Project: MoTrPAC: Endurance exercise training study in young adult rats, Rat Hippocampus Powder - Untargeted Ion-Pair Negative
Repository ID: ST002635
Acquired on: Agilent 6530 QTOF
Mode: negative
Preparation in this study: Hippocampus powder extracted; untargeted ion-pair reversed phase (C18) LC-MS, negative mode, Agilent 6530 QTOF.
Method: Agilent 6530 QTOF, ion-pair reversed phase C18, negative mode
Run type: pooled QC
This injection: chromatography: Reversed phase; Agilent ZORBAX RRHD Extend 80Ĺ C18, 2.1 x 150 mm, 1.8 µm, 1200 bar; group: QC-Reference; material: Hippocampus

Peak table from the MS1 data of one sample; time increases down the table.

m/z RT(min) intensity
132.924 1.77 1.1e3
328.107 1.79 3.0e3
148.044 1.79 2.8e3
470.038 1.79 2.4e3
230.047 1.79 2.3e3
295.040 1.79 1.6e3
477.065 1.79 1.5e3
476.055 1.79 1.2e3
319.077 1.81 2.4e3
570.014 1.81 1.5e3
395.063 1.81 1.2e3
495.037 1.81 1.2e3
647.996 1.81 1.2e3
512.028 1.81 1.1e3
233.021 1.81 1.0e3
572.013 1.81 1.0e3
388.036 1.82 2.5e3
406.008 1.82 1.6e3
577.040 1.82 1.3e3
546.023 1.82 1.3e3
571.027 1.82 1.2e3
628.026 1.82 1.1e3
453.029 1.82 1.1e3
982.012 1.82 1.0e3
114.934 1.82 1.0e3
506.009 1.82 9.7e2
659.046 1.82 9.6e2
488.014 1.84 1.4e3
559.067 1.84 1.2e3
141.017 1.86 3.0e3
206.010 1.86 1.5e3
645.999 1.86 1.5e3
464.019 1.86 1.2e3
552.041 1.87 1.3e3
504.996 1.89 1.0e3
656.944 1.91 1.3e3
143.991 1.91 1.3e3
545.979 1.91 9.7e2
720.976 1.96 1.7e3
387.027 1.96 1.1e3
